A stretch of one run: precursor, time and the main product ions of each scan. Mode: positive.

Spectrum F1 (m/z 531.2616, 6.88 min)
246.1126 12
263.0479 10
311.2940 16
318.9328 11
356.3288 15
375.1804 9
431.2271 11
462.2810 11
470.2976 14
472.1371 15
531.2567 100

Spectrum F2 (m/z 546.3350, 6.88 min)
243.0780 5
263.0421 27
264.0515 11
281.0645 9
319.1123 45
320.1101 13
321.1543 13
346.0988 8
354.9643 7
375.1675 100
376.1757 11
407.9254 12
431.2361 40
432.2411 12
457.3320 16
485.6901 10
487.2680 25
487.3006 45
488.2940 24
491.3317 4
493.1374 5
504.8791 7

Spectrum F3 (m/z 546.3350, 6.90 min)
263.0089 13
263.0427 31
264.0496 19
295.2832 4
319.1006 35
320.1187 12
357.1722 12
375.1687 42
376.1862 10
377.1771 10
431.1721 6
431.2279 6
432.2434 21
453.2219 6
479.1346 9
487.2437 10
487.2942 100
487.3607 11
488.3014 30
489.3081 8
505.2969 10
546.3331 3

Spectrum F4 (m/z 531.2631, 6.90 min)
193.0896 35
251.9564 28
277.8055 37
284.9032 76
363.2023 100
375.1660 87
376.1680 82
379.7733 29
515.1884 26
516.2343 68
529.7371 21

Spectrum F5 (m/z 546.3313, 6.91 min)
256.0092 7
258.9357 12
263.0463 35
264.0598 28
265.0436 13
274.9862 15
319.0747 15
319.1107 27
375.1422 22
375.1832 29
376.1745 14
412.0525 12
431.2271 7
431.3146 8
432.2443 30
487.3047 100
487.8611 7
488.2935 69
492.0964 6

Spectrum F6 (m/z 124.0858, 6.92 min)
123.0800 21
124.0378 34
124.0847 100
124.1531 5

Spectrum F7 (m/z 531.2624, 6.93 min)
80.9452 22
263.0366 9
264.0486 19
369.3541 12
375.1573 18
384.2517 4
388.2615 16
394.8132 11
432.2139 11
487.1598 11
488.3026 17
513.0065 18
513.2942 9
531.2609 100

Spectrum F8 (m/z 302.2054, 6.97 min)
109.0967 26
137.1336 5
264.9703 13
285.2246 22
302.2086 100

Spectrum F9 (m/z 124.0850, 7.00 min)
95.0456 4
124.0866 100

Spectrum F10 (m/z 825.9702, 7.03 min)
159.1439 19
176.9906 13
198.9701 15
229.9204 19
266.8751 10
349.3458 4
351.1988 9
416.6824 13
420.8824 9
449.9169 9
467.9353 13
469.9268 7
482.1529 10
513.2188 10
564.6807 14
567.8099 4
581.8076 8
581.9286 11
584.9294 17
629.8775 8
676.9716 9
692.9859 12
694.0445 12
705.3848 6
745.7534 12
768.4584 16
824.4219 10
825.9666 100

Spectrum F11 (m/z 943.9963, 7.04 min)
134.9424 100
306.9093 72
327.8835 71
374.8201 55
407.2016 42
410.9396 61
419.2148 95
611.0302 23
672.9497 58
825.9742 49
886.9334 40
896.6550 40

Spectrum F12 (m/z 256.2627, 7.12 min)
97.0690 6
256.2627 100

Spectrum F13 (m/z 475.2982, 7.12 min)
251.0003 7
251.0454 34
252.0516 10
307.1157 30
308.1138 14
331.2142 5
363.1664 100
413.2456 8
419.1793 8
419.2337 79
420.2358 42
421.2424 19
436.2364 7
473.1493 6
475.3022 53

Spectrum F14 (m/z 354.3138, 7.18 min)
86.1016 37
117.0723 27
132.0957 17
198.1135 16
211.0525 26
296.2759 28
314.2943 21
331.3027 100
332.2978 19
333.3121 28
338.3422 16
351.8815 8
352.2681 16
354.3103 39

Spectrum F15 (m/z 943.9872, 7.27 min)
112.0488 22
159.1235 22
198.9758 25
328.8864 18
349.0017 24
487.9519 14
537.0392 15
620.9020 12
621.1903 10
668.2182 13
724.6760 16
748.2191 5
750.8190 14
800.9405 12
813.6705 18
901.3197 6
943.9947 100

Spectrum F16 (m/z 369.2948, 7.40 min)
135.0798 19
249.9183 15
311.2070 12
367.2942 9
369.2990 100

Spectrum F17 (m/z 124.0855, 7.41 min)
123.0422 5
123.0878 9
124.0362 17
124.0869 100

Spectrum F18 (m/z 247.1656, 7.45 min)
124.0445 20
124.0862 100
135.0827 8
165.1136 10
170.0899 11
191.0318 12
206.1421 18
228.1248 14

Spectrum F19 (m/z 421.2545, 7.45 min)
171.0680 16
226.0236 7
309.1342 8
351.2076 2
375.0734 8
386.1893 6
419.2017 4
419.3257 10
421.2499 100

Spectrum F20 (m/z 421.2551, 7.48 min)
153.0588 85
219.0411 85
228.1327 39
242.0421 100
254.1402 66
329.8218 18
366.0587 79
375.1184 70

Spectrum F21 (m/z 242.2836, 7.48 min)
216.9793 22
242.2806 100

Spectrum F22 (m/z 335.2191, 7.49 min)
177.0115 6
213.1168 3
216.9216 10
253.8917 8
276.9296 6
277.1839 5
313.8727 5
335.2156 100

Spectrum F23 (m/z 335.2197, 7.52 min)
242.8478 14
291.7472 4
292.9642 10
333.2855 17
335.2162 100

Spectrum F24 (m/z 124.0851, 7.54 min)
123.0917 7
123.8137 2
124.0341 17
124.0836 100

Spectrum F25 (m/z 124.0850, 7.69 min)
123.0925 4
124.0273 11
124.0664 11
124.0867 100

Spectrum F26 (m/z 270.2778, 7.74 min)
200.1925 4
270.2783 100

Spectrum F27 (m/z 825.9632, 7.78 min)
263.9051 8
264.8843 8
266.8789 14
288.0178 16
337.9131 8
345.9133 15
355.9035 12
357.9090 4
447.9105 12
448.8914 16
449.9217 6
473.1236 8
511.3040 10
512.3266 6
539.0262 11
543.9565 10
546.0018 4
552.8234 5
595.3425 6
671.4325 5
689.1610 5
693.9426 5
741.4748 7
768.4749 9
821.9973 9
823.5287 7
823.5843 5
825.9565 100

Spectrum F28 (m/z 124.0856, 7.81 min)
91.3517 2
124.0870 100

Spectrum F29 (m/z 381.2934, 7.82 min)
153.0872 100
242.8486 81
265.1248 77
315.2155 55
362.0351 58
363.3313 79

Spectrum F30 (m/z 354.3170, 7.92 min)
103.0568 23
117.0765 32
131.0887 33
147.0805 48
163.1154 33
230.1404 17
313.2862 41
314.3120 7
329.3190 20
331.2633 28
331.3052 100
332.3056 69
333.2986 30
349.2851 13
349.3144 70

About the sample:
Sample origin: Staphylococcus aureus
Mass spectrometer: maXis
Material: bacterial isolate extract
Extract: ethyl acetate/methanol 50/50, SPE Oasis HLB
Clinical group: atopic dermatitis
Data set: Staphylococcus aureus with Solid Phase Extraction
